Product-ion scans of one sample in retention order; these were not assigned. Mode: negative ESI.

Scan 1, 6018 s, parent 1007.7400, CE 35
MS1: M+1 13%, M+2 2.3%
969.5021:999 971.5825:319 989.5515:265 807.6824:88 963.4764:55 363.4466:41

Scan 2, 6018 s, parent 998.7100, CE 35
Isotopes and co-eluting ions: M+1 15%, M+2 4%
959.6155:999 961.6602:260 960.6935:182

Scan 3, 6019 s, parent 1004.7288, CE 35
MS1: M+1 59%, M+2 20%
968.6017:999 986.8225:60

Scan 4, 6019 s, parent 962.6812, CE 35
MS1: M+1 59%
353.7164:999 637.4561:932 635.7800:678 523.6885:357 776.3978:272 608.7177:261 798.6895:254 354.3291:235 943.9705:234 836.4338:210 915.9189:189 801.0381:170 701.8481:165 799.6992:151 900.1131:138 797.1851:132 779.5212:119 683.7985:115 880.7910:112 769.5853:106 549.7753:87

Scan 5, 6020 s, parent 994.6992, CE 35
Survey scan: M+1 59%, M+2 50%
958.6555:999 959.7089:250

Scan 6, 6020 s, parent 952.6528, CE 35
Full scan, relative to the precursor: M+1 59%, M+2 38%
916.5831:999

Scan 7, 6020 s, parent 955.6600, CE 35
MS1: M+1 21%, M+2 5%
916.6315:999 918.6157:490 917.7054:360 919.6893:74

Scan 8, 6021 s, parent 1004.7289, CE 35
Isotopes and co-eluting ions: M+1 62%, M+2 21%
968.5728:999 788.3540:54 806.5122:52

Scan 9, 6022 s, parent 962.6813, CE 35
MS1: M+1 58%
944.1025:999 945.0596:555 693.5681:381 760.4874:371 635.8895:363 883.9871:337 901.9610:314 918.3778:267 919.6557:267 799.6928:243 899.9415:142 637.6288:118 797.2204:103 926.4766:95

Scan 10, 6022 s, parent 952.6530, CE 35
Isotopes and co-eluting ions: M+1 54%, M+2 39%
916.5629:999

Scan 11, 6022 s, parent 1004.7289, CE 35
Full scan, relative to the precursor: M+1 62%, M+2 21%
968.5883:999 970.5759:617 969.9634:165 916.8322:81 986.0703:72 806.8057:69

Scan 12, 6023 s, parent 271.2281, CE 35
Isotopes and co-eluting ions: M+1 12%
225.2133:999

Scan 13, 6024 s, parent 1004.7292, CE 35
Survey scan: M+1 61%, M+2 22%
968.7561:999 806.5925:136 949.2509:103 968.1509:57 842.4913:54 729.5880:52

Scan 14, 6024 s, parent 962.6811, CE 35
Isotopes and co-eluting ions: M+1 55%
535.6613:999 780.4058:547 563.1772:467 781.3764:464 943.7742:454 902.2462:433 638.3054:420 394.6828:418 634.8474:416 925.7709:382 705.9328:297 779.6740:276 799.5442:214 354.3338:163 902.9850:114 860.8521:102

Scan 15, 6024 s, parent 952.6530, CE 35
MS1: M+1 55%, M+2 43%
916.5637:999

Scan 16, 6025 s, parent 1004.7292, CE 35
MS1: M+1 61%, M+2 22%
968.6571:999 970.6423:842 969.8153:210 988.7695:86 965.9678:44 542.3735:43

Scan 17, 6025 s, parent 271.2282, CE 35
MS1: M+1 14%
225.2128:999

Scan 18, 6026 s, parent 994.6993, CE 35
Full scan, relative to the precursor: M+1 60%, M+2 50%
959.6896:999 958.8574:522 960.6370:174

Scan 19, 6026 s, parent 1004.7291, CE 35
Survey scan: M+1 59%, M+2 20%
968.5732:999 970.5610:692 988.6853:92 806.5574:71 808.7058:44

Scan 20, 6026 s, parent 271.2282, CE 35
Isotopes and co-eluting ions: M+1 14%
225.2361:999

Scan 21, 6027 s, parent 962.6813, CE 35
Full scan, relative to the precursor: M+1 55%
946.1336:999 918.9836:890 371.2719:359 604.4047:316 920.4086:276 724.7150:273 945.4075:260

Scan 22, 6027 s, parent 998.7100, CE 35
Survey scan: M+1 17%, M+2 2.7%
959.6243:999 961.6409:246 960.6313:191

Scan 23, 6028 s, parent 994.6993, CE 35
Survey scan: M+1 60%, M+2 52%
959.6389:999 958.6626:311 960.7050:151

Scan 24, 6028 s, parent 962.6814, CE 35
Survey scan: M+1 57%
818.0563:999 903.9992:788 890.9432:746 601.9139:601 902.1727:562 933.9618:509 927.5486:425 779.8018:392 633.3040:378 846.9567:345 700.4612:288 712.4372:257 872.8165:244 809.5871:170 799.8397:170

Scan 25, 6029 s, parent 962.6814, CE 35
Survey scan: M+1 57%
859.6046:999 927.3253:704 711.6461:671 921.9630:643 947.8257:488 775.3384:468 409.1430:435 781.0466:415 746.0521:390 874.3641:376 530.8036:317 782.5671:310 740.5844:305 468.9617:302 319.3845:274 919.9235:263 876.8751:230 583.5251:191 592.3782:162

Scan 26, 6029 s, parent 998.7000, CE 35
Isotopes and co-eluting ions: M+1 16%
959.6202:999 961.6091:268 960.6062:242

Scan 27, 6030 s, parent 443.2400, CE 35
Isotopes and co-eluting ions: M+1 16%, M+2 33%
387.3846:999 389.3590:175 407.4234:165 363.3926:157 425.4075:155 399.3560:98 353.2858:90 424.4160:77 241.2038:62 415.5121:59 355.4053:52 200.1356:51 339.2197:49 277.2342:46 398.4751:44 401.0728:43

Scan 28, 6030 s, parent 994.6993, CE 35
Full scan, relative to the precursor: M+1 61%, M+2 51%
959.6288:999 958.6718:340 960.6316:166

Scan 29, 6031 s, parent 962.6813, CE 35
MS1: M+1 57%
945.9669:999 751.3489:443 919.8439:438 329.3322:414 761.1530:331 746.9721:320 732.4919:291 355.2796:280 877.6093:280 637.4796:224 904.1621:222 755.5258:222 647.5483:193 718.7242:134 944.7825:134 862.2099:134 744.9316:91 549.4794:85 723.4474:83 782.4559:76 926.8074:63

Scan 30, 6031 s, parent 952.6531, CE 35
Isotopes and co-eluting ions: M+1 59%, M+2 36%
916.5809:999 917.5989:248

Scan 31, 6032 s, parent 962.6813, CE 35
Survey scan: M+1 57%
945.8832:999 749.6104:496 920.6595:129 805.0628:128 894.1426:126 946.6544:102 940.0793:96 800.4746:90 686.6041:77 889.8654:67 509.6194:64 692.3838:64 354.2538:49 742.8351:46 903.6534:42 639.5428:42

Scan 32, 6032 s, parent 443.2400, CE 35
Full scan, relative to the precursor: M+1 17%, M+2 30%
387.3879:999 425.3853:306 407.4845:229 353.4173:197 424.3393:148 388.4568:124 179.0524:78 363.3475:73 399.6844:72 335.4056:62 406.3714:61 283.2640:60 313.2057:53 369.8111:46 337.3052:45 399.0436:45 398.4232:43 396.3945:41

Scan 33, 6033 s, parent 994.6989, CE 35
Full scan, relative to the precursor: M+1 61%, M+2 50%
958.6150:999

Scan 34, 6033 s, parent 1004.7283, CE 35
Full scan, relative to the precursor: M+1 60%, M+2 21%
969.6770:999 969.0742:101 643.8257:88 789.5555:77 971.4960:63 986.0399:57 541.3486:48

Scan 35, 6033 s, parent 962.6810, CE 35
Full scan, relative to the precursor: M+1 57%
861.3292:999 858.6899:810 771.9094:810 782.5482:751 919.5336:712 637.8216:696 799.6878:547 495.4440:522 929.5086:503 903.1160:460 909.6403:441 875.5447:418 748.7955:398 760.0015:363 918.9153:362 889.7445:325 920.1617:187 883.2094:167

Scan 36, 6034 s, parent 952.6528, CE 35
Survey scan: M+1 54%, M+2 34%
916.6045:999 917.6506:243

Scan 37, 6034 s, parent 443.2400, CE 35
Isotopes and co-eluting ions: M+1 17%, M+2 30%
387.3869:999 389.4649:246 353.3463:211 424.2586:201 399.4525:181 363.2875:152 425.3600:121 415.3190:99 331.3185:69 355.3702:65 371.1847:49 382.4190:49 221.1075:46 381.6752:44 398.3073:44

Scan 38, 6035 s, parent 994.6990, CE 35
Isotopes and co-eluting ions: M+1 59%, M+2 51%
958.6108:999 796.6801:41

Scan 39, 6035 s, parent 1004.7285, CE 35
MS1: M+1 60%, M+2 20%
969.7131:999 968.5322:177 985.7377:56 843.2498:48 849.8105:42

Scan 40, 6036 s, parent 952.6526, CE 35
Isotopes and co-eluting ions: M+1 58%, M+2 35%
916.6216:999 917.6375:232

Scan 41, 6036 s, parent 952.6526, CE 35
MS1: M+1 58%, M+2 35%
917.6387:999 916.7993:451 918.6262:152

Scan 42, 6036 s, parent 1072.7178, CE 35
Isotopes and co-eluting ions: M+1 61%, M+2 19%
1037.0636:999 643.3561:679 986.9133:570 1000.6660:554 396.1824:460 1014.2821:366 1027.9323:318 855.5808:182

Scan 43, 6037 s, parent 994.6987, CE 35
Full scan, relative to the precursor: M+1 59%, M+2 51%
958.6071:999

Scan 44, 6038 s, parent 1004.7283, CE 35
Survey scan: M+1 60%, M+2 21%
969.6462:999 969.0032:297 987.9147:159 986.0323:126 789.4065:47 733.0029:41 970.2839:41

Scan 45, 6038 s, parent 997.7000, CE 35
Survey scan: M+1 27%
958.6722:999 960.6337:564 959.7584:347 961.5728:88

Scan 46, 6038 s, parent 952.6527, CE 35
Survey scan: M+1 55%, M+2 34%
917.6220:999 916.7475:539 918.5829:171

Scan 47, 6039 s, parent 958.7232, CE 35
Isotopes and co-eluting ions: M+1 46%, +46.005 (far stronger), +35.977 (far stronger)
634.6474:999 796.5714:887 778.6605:470 353.3658:385 919.5605:108 778.0322:55 598.7659:49 616.6540:45

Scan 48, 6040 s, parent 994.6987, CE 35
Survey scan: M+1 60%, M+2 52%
958.6293:999 959.5972:325

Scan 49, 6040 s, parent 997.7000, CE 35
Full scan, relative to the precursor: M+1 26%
958.6838:999 960.6553:555 959.7460:263 961.6625:54

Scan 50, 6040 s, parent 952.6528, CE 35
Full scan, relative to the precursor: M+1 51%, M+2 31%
917.6475:999 916.7509:569 918.7137:252

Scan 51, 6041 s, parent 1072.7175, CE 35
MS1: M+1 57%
714.6627:999 958.9518:714 1036.2869:607 945.7640:579 926.4697:445 789.4670:335

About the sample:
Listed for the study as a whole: food metagenome, blank sample
Mass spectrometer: LTQ-FT (Thermo Fisher Scientific)
This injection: food: Cheese (Parmesan); organism: food metagenome
Title: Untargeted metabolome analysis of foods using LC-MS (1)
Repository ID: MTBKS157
